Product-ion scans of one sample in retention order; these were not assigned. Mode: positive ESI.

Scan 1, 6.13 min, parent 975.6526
strong (>30%): 351.1858 333.1733 369.1954 269.1063
medium (5-30%): 357.2004 211.0637 505.2851 334.1794 251.0946 545.3198

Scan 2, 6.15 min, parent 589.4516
strong (>30%): 277.2172 295.2278 417.3347 589.4460 278.2205 418.3394
medium (5-30%): 171.1006 571.4434 389.3450 279.2288

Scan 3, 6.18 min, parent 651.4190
strong (>30%): 335.2190 336.2227 207.0992 208.1003
medium (5-30%): 317.2083 339.1846 351.1841 343.2205 211.0579 360.2220

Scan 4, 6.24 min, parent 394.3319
strong (>30%): 394.3283
medium (5-30%): 392.3123 317.2089 361.2440 329.2672
weak (<5%): 379.1451 157.1014 203.7960 293.0818 182.9519

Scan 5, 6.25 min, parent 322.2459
strong (>30%): 322.2443 302.2159 207.0994 303.2285 240.1925 320.2578 223.1735 320.2215 319.2326 210.1091

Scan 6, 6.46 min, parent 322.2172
strong (>30%): 322.2140
medium (5-30%): 320.2337
weak (<5%): 302.2182 301.2145 141.1273 303.2275 188.1270 284.2073 165.0858 118.0779

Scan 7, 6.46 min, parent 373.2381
strong (>30%): 373.2352
medium (5-30%): 279.2250 371.1632 168.0810
weak (<5%): 223.0659 221.1911 309.3112 169.0112 319.2858 150.0111

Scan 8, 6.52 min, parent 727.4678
strong (>30%): 727.4597
medium (5-30%): 385.2409 381.2009 429.2462 235.1294 262.1016 189.0423 159.0805 157.0811 241.9596

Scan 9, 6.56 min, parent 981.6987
strong (>30%): 667.4460 353.1988 257.1045 335.1896 239.0932 371.2105 535.3303 668.4515 673.4598
medium (5-30%): 439.2377

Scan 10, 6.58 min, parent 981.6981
strong (>30%): 667.4430 353.1992 239.0954 257.1058 668.4494 335.1883 275.1177 371.2087 535.3273
medium (5-30%): 359.2160

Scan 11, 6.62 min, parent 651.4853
strong (>30%): 337.2343 235.1298
medium (5-30%): 338.2368
weak (<5%): 236.1324 339.2397 319.2237 335.2200 341.2012 239.0946 335.1859

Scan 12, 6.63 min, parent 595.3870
strong (>30%): 595.3818
medium (5-30%): 297.2392 279.1751 337.2334 593.4772
weak (<5%): 452.3479 243.2249 209.0228 190.0483 281.1873

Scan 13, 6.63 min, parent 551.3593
strong (>30%): 551.3550
medium (5-30%): 465.2455 262.1795 305.2502 131.0842 208.0686 466.2744 459.2911 111.0419 215.0946

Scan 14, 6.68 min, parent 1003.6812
strong (>30%): 689.4260 667.4451 335.1888 229.0742 211.0632 353.2019 668.4476 529.2791 247.0828 375.1851

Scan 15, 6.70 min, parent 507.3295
strong (>30%): 507.3268
medium (5-30%): 353.2016 462.3324 182.9354 389.2560 218.1084 211.0602 328.1011 369.1888 190.0974

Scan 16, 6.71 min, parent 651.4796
strong (>30%): 337.2346
medium (5-30%): 338.2373 177.1234 207.0997 235.1295 341.2093
weak (<5%): 334.1686 178.1272 319.2250 332.1804

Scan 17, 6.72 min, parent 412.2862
strong (>30%): 412.2807 185.0804
medium (5-30%): 337.2335 298.1768 269.1737 286.1766 198.0851 394.2701 217.0711 268.1667

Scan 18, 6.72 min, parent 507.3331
strong (>30%): 213.1052 461.3177 187.0908 254.9877 171.0613 194.0861 369.1773 285.2330 163.0207 206.1281

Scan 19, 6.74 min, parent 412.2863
strong (>30%): 412.2803 337.2336 185.0786
medium (5-30%): 394.2714 207.0980 217.0694 198.0859 298.1758 268.1679 269.1750

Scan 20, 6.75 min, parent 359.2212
strong (>30%): 229.0791 217.0807 341.2037 233.1148
medium (5-30%): 353.2066 193.0824 230.0868 151.0390 335.1848 145.0192

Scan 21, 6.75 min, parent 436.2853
strong (>30%): 337.2335 436.2804
medium (5-30%): 338.2372 229.0767 310.1788 309.2043 207.0983 211.0622 335.1849 371.2067

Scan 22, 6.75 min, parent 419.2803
strong (>30%): 419.2743
medium (5-30%): 337.2316 263.0820 319.2209 215.0358 287.1646 149.0252 207.0959 275.2048 206.1348

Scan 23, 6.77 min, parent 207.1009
strong (>30%): 186.1080 168.0970 195.1167 177.1017 153.0179 113.0473
medium (5-30%): 97.0260 199.0614 91.0305 136.0824

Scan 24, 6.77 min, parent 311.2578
strong (>30%): 311.2543
medium (5-30%): 228.1512 155.1108 230.1492 292.2591 295.2061 135.1136 223.1309 291.1911 176.1432

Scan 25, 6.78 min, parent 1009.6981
strong (>30%): 695.4419 229.0787 359.2138 341.2033 335.1880 696.4424 697.4550
medium (5-30%): 377.1965 381.1969 691.4421

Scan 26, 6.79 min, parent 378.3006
strong (>30%): 378.2976
medium (5-30%): 235.1294 279.2308 376.2506 234.1813 338.2651 235.1915 229.0717 360.2825 192.1354

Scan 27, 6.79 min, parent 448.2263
strong (>30%): 448.2221 337.2392
medium (5-30%): 433.3281 338.2419 207.1025 195.1350 250.1761 320.2217 95.0835 291.2275

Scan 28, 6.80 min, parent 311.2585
strong (>30%): 311.2557
medium (5-30%): 175.1476 228.1509 309.1256 167.0350 195.1859 176.1461 127.0280 262.9566 274.2202

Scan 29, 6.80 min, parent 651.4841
strong (>30%): 337.2354 207.0987
medium (5-30%): 338.2375 208.1028
weak (<5%): 341.2072 353.1997 319.2231 339.2449 155.1056 235.1305

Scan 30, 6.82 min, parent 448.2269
strong (>30%): 448.2213
medium (5-30%): 163.0743 445.3399 145.0723 337.2321 255.1438 180.0666 307.1168 226.9499 421.1449

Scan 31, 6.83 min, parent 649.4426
strong (>30%): 337.2343 649.4474 207.0983 338.2455
medium (5-30%): 353.2041 335.1970 332.1724 371.2033 391.8840 231.0702

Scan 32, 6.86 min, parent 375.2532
strong (>30%): 375.2500 276.1939
medium (5-30%): 373.2870 373.2322 235.1863 360.2804 264.1860 182.7769 351.0391 338.1602

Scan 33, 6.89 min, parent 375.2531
strong (>30%): 375.2495 276.1927
medium (5-30%): 360.2908 373.2347 248.2009 241.2021 344.2666 219.1593 243.0976 290.2061

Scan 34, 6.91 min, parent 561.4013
strong (>30%): 561.3969
medium (5-30%): 272.3286 141.0563 244.1475 351.2329 186.0499 236.1594 343.2333 220.9295 497.1317

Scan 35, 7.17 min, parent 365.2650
strong (>30%): 365.2620
medium (5-30%): 363.2526
weak (<5%): 250.1593 105.0693 235.1337 339.0200 281.2050 184.9974 236.1283 247.1291

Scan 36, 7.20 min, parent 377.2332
strong (>30%): 377.2301
medium (5-30%): 248.1615 375.2495 311.2576 299.1987 343.1854 107.0639 215.0245 271.1494 296.9067

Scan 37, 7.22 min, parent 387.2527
strong (>30%): 387.2498
medium (5-30%): 385.2924 321.1766 311.2548 259.1306 312.2604 302.2114 215.1402 209.1582 258.1187

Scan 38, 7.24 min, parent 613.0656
strong (>30%): 613.0605
medium (5-30%): 577.0767 579.0858 380.0692 311.2513 580.0861 578.0793 344.0927 526.4312 177.9911

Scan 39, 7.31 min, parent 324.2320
strong (>30%): 324.2279
medium (5-30%): 115.0862 322.2460 213.0709 107.9701 145.0988 185.1580 276.2037 285.2794 315.1282

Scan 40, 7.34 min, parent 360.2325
strong (>30%): 360.2302
medium (5-30%): 158.9604 93.0067 317.2195 301.2403 264.1329 181.0214 233.1140 183.9304 235.2062

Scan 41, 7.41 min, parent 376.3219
strong (>30%): 376.3185
weak (<5%): 291.1675 374.2644 333.1964 315.1653 344.1181 354.2225 353.0510 267.2270 254.1016

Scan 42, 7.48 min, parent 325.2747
strong (>30%): 325.2715
weak (<5%): 286.3214 179.1170 323.2533 287.2334 121.1005 267.2686 218.0763 131.0919 233.8528

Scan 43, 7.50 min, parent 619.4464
strong (>30%): 619.4405
medium (5-30%): 312.2623 158.9691 418.8693 95.0487 247.0923 617.3513 556.3260 229.0779 377.3067

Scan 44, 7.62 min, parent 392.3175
strong (>30%): 392.3129 221.1743
medium (5-30%): 374.3021 250.1774 222.1802 236.1622 375.3069 249.2052 192.1344
weak (<5%): 290.2101

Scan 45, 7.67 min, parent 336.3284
strong (>30%): 319.3011 336.3253 301.2901
medium (5-30%): 320.2981 133.0997 235.1295 221.2250 266.2476 238.2113 138.1335

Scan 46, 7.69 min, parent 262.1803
strong (>30%): 262.1789
medium (5-30%): 232.1398 235.1364 105.9509 172.0994 220.9312 171.1061 180.9413 245.1555 200.9512

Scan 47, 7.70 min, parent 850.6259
strong (>30%): 392.3130
medium (5-30%): 262.1773 393.3179 374.3005 394.3194 347.1948 226.9534 267.0590 237.0446 511.7227

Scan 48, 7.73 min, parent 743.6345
strong (>30%): 374.3043 375.3063
medium (5-30%): 392.3128 262.1805 376.3091 337.3376 473.3802
weak (<5%): 392.3470 698.7128 175.1415

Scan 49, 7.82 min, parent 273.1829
strong (>30%): 273.1791
medium (5-30%): 230.2205 229.2158 212.2060 219.0624 211.2264 248.2310 243.1217 159.0575 109.1018

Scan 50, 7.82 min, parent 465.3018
strong (>30%): 465.2953 408.2275 409.2331 352.1655 353.1705
medium (5-30%): 297.1053 295.0916 351.1522 296.0993 354.1745

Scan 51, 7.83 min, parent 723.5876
strong (>30%): 374.3018 375.3051
medium (5-30%): 495.3708 513.3796 267.1620 285.1711 721.4886 303.1883
weak (<5%): 496.3752 409.1669

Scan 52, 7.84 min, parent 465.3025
strong (>30%): 408.2261 409.2305 353.1684 352.1609 296.0975 351.1560
medium (5-30%): 295.0934 354.1745 297.1097 334.1620

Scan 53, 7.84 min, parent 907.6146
strong (>30%): 465.2965 466.2988 408.2252 352.1638 353.1704 409.2284
medium (5-30%): 297.1053 907.6041 354.1777 351.1574

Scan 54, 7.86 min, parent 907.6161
strong (>30%): 465.2959
medium (5-30%): 466.2985 297.1104 353.1678 408.2225 907.6088 409.2472 369.2383 537.3915 410.2852

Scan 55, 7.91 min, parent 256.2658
strong (>30%): 256.2633
weak (<5%): 145.1252 240.1743 245.1566 207.1713 189.1606 214.1182 223.1418 124.0091 227.1092

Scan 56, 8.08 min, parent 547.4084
strong (>30%): 311.1909 293.1787 329.2007
medium (5-30%): 294.1779 312.1915 545.3618 330.2090 313.1930 377.1208 334.2116

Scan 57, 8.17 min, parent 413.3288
strong (>30%): 376.3109 411.3026 299.1941 283.1623 410.3653 105.0672 248.9689 288.9149 381.2004 357.8575

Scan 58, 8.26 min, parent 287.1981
strong (>30%): 244.2327 151.1496
medium (5-30%): 257.1672 263.2446 263.1542 109.0992 123.1107 116.9363 246.1613 139.1133

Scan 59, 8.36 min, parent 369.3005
strong (>30%): 369.2976
medium (5-30%): 367.2631 367.3411 191.1779 309.2941 317.1931 367.1670 179.0374 321.2167 262.0412

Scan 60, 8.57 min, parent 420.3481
strong (>30%): 420.3457 278.2096
medium (5-30%): 290.2088 249.2054 206.1477 402.3308 179.1359 264.1980 279.2019 254.1405

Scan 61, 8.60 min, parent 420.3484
strong (>30%): 420.3444 290.2087
medium (5-30%): 278.2163 249.2067 402.3340 291.2170 248.1986 264.2003 286.9609 210.1123

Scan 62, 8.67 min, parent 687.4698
strong (>30%): 355.2276 356.2303
medium (5-30%): 357.2266 353.2629 354.2879 587.9996 164.0337 550.8505 333.1604 135.0026

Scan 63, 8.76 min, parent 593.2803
strong (>30%): 593.2744
medium (5-30%): 533.2520 505.2216 534.2589
weak (<5%): 565.2234 460.2240 461.2363 252.0819 571.9387 591.2572

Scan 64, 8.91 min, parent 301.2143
strong (>30%): 301.2102 258.2499
medium (5-30%): 240.2385 257.2464 276.2582 259.2580 298.3101 239.2377 241.2441 111.1132

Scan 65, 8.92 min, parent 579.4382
strong (>30%): 301.2110 579.4350
medium (5-30%): 302.2123 577.4065 422.8741 299.0848 304.2215 504.1452 146.1000 134.1115

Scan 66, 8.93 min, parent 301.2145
strong (>30%): 301.2108 258.2496
medium (5-30%): 257.2473 276.2612 259.2558 240.2396 239.2415
weak (<5%): 277.2683 102.0959 109.0999

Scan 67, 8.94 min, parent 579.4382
strong (>30%): 301.2108 579.4340
medium (5-30%): 302.2120 508.2942 577.3647 289.1694 303.1152 320.3000 168.0664 302.2841

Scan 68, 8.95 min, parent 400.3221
strong (>30%): 400.3175
medium (5-30%): 301.2117 178.9894 154.9585 215.0481 123.9979 386.3683 232.0790 369.2012 288.2500

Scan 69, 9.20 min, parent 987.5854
strong (>30%): 987.5778
medium (5-30%): 226.9580 259.1686 459.2355 568.0334 669.8908 721.3781 815.3939 919.4586 895.8580

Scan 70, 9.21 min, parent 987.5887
strong (>30%): 987.5797
medium (5-30%): 545.2755 226.9488
weak (<5%): 546.2625 940.9333 492.2619 459.2338 486.8410 777.1878 985.0975

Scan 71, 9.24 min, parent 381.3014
strong (>30%): 381.2974
medium (5-30%): 315.2262 239.2399 296.1957 365.3180 331.2150 135.1159 363.2965 174.9382 157.1036

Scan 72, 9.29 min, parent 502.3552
strong (>30%): 502.3488
medium (5-30%): 226.9490 301.2107 320.8577 465.3308 346.1739 272.2708 375.6603 499.3741 264.8766

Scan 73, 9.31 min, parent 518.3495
strong (>30%): 518.3438 253.0526
medium (5-30%): 276.0818 190.0466 208.0547 221.0654 224.0772 318.1233 516.3599 304.2628

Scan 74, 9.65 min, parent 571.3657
strong (>30%): 571.3594
medium (5-30%): 251.1582 401.2382 569.5793 298.8647 301.2055 364.9223 569.3613 517.8130
weak (<5%): 107.0825

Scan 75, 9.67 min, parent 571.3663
strong (>30%): 571.3605
medium (5-30%): 251.1615
weak (<5%): 252.1612 401.2307 139.9711 553.3675 446.9039 135.1231 523.3257 533.4047

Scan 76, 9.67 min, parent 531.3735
strong (>30%): 531.3687
medium (5-30%): 211.1730 529.3993 294.9489 95.0894 288.9227 165.0987 119.0830 123.0742 133.1270

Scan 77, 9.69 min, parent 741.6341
strong (>30%): 382.3083
medium (5-30%): 383.3096 383.2600 471.1949 384.3132 385.3238
weak (<5%): 423.0993 226.9528 489.3072 288.9122

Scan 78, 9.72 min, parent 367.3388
strong (>30%): 95.0857 159.1194 137.1345 247.2445 135.0513 181.2006 157.1019 248.2414 184.8929 186.8977

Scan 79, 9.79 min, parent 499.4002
strong (>30%): 499.3967 226.9519
medium (5-30%): 158.9625 495.5630 362.9206 388.8529 383.3036 227.9664 496.8405 184.8892

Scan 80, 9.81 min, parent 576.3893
strong (>30%): 236.1802 556.2347 431.7350 448.3257 226.9493 255.1590 573.8906 439.1423 143.0866 249.1480

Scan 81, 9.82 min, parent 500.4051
strong (>30%): 226.9499 362.9196 500.3985
medium (5-30%): 430.9124 158.9635 227.9548 331.2156 422.0387 306.8927 131.0838

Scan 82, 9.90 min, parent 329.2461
strong (>30%): 329.2428 286.2807
medium (5-30%): 327.3476 95.0934 326.3429 268.2726 327.2498 269.2884 157.1116 285.2780

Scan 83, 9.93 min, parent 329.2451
strong (>30%): 329.2424
medium (5-30%): 286.2791 327.3444 267.2666 326.3403 304.2959 250.1455 268.2609 289.2880 289.8943

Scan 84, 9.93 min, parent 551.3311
strong (>30%): 551.3230
medium (5-30%): 306.1423 193.0107 548.4015 275.1987 548.3469 324.1515 307.1307 547.3394 267.1072

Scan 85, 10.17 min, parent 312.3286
strong (>30%): 312.3246
medium (5-30%): 111.1152 125.0927 158.9677 91.9635 185.0602 183.0108 107.9657 102.0878

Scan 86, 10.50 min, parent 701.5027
strong (>30%): 701.4936
medium (5-30%): 226.9512 430.9099 362.9281 158.9589 589.3671 699.4752 432.9305
weak (<5%): 569.3759 286.3156

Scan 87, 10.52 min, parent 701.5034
strong (>30%): 701.4958
medium (5-30%): 226.9504 430.9153
weak (<5%): 498.8978 589.3731 158.9642 566.8947 590.3554 362.9247 589.4378

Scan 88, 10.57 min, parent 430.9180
strong (>30%): 226.9519
medium (5-30%): 158.9630 362.9260 429.3167 184.8885 429.3701 201.0916 227.9523
weak (<5%): 428.2285 226.8571

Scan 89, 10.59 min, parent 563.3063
strong (>30%): 563.2993
medium (5-30%): 226.9514 535.3075 430.9097 461.2292 447.2085 535.2657 536.3265 435.2468 434.2434

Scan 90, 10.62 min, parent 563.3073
strong (>30%): 563.3014 158.9606 226.9528
medium (5-30%): 362.9278 430.9143 535.2696 461.2243 561.3939 435.2473 294.9409

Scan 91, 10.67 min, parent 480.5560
strong (>30%): 440.3598 461.3619 437.2247 477.4716 478.3069 138.0936 413.2502 230.2298 476.3285 322.8198

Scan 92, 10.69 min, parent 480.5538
strong (>30%): 480.5519 441.3021
medium (5-30%): 226.9522 413.2510 285.9469 241.2705 270.3115 240.1342 218.9240 256.2949

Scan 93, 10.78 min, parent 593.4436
strong (>30%): 593.4390
medium (5-30%): 223.1313 590.3984 382.4044 184.8922 393.2618 449.3317 311.2507 389.8664 208.1294

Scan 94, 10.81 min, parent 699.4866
strong (>30%): 699.4814 226.9511 430.9161
medium (5-30%): 362.9250 566.8983 561.3486 349.2040 158.9628 498.8947 357.2610

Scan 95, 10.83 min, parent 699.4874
strong (>30%): 699.4819 226.9506 158.9623 430.9157
medium (5-30%): 498.9065 362.9288 566.8929 696.6492 432.9034 442.3044

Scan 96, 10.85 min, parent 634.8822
strong (>30%): 226.9515 430.9139 362.9270 498.8961 158.9640
medium (5-30%): 363.9339 631.5406 227.9548 631.4266 430.9804

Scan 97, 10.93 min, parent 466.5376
strong (>30%): 466.5307
medium (5-30%): 226.9493 158.9611 464.3603 430.9240 330.9168 177.1087 464.5157 184.8896 353.3768

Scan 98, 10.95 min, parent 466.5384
strong (>30%): 466.5339
medium (5-30%): 332.8150 242.2939 242.9201 434.2988 227.9549 427.3257 282.8310 288.9150 399.1780

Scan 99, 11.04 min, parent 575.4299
strong (>30%): 575.4268
medium (5-30%): 226.9529 441.2905 506.2148 261.1108 496.0013 268.9485 573.4041 218.9356 572.5691

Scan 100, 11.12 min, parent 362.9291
strong (>30%): 226.9527 158.9641
medium (5-30%): 122.0927 361.1942 250.8800 294.2383 361.3361 295.0891 360.2372 361.2709

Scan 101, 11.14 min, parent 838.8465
strong (>30%): 226.9512 566.8812 702.8647
medium (5-30%): 362.9250 430.9147 441.2968 498.9024 158.9675 634.8814 266.9938

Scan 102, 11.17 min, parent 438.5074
strong (>30%): 438.5028
weak (<5%): 132.9893 408.8162 269.3175 436.4141 259.0919 372.1555 392.0735 182.1023 306.9149

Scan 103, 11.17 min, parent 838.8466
strong (>30%): 226.9509 566.8927
medium (5-30%): 702.8614 430.9098 158.9628 362.9331 498.8980 567.8974 634.8724 703.8600

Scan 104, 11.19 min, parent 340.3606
strong (>30%): 340.3575
medium (5-30%): 184.8895 271.9853 338.1046 217.0984 225.0048 158.9651 338.1961 111.1152 169.0989

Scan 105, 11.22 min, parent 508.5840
strong (>30%): 508.5804
medium (5-30%): 441.2903 291.6963 349.2995 464.8568 466.4974 223.1430 331.1330 442.3290 161.1357

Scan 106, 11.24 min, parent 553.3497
strong (>30%): 497.2773
medium (5-30%): 498.2839 441.2058 218.9176 538.3060 550.6271 267.7905 515.2842 358.0842 488.2913

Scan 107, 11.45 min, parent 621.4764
strong (>30%): 621.4697
medium (5-30%): 211.0597 619.4533
weak (<5%): 618.4459 603.4521 311.3032 335.2535 253.1071 362.9248 407.2809

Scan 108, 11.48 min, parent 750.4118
strong (>30%): 709.3763 710.3820 711.3776 712.3801
medium (5-30%): 226.9469 694.3409 362.9305 747.8406 447.9053 750.4020

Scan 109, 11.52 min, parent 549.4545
strong (>30%): 434.4023 547.4467 226.9475 547.3467 419.3925 466.4052 282.3168 195.1349 279.2281 287.1478

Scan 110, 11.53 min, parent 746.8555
strong (>30%): 709.3769 710.3805
medium (5-30%): 711.3774 226.9522 362.9178 693.3489 266.9465 694.3505
weak (<5%): 663.2278 540.8641

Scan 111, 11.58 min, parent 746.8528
strong (>30%): 709.3773 710.3796
medium (5-30%): 711.3719
weak (<5%): 158.9798 226.9482 457.1422 653.3109 323.2408 693.3459 336.9522

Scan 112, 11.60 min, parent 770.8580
strong (>30%): 226.9515 430.9106 498.8987 158.9653 362.9245
medium (5-30%): 634.8713 566.8923 363.9343 473.0700 768.5121

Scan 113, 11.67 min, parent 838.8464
strong (>30%): 226.9509 430.9133 362.9220
medium (5-30%): 634.8700 702.8652 498.9019 770.8538 566.8862 158.9653 363.9351

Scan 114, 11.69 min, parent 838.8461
strong (>30%): 226.9506
medium (5-30%): 702.8611 430.9151 362.9278 566.8893 158.9650 634.8787 770.8629 227.9583 351.2892

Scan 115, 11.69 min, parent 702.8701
strong (>30%): 226.9518 430.9159 362.9287 158.9642 498.9054
medium (5-30%): 566.8953 634.8792 401.2209 700.6143 447.9229

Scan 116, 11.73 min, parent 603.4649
strong (>30%): 603.4612
medium (5-30%): 226.9512 291.1931 158.9638 362.9289 292.1965 430.9343
weak (<5%): 601.4359 601.6227 430.9008

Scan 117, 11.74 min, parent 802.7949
strong (>30%): 226.9514
medium (5-30%): 430.9147 566.8858 362.9300 498.9036 420.8320 421.1628 570.3666 725.3201 702.8712

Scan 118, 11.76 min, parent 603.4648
strong (>30%): 603.4583
medium (5-30%): 601.4447 226.9506 291.1915 158.9638
weak (<5%): 601.5159 362.9195 430.9154 566.8886 292.1981

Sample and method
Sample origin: Cyanobacteria
Instrument: maXis
Preparation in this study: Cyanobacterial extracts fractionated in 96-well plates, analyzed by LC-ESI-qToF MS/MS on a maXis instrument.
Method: LC-ESI-qToF MS/MS, maXis
Dataset: Cyanobacteria
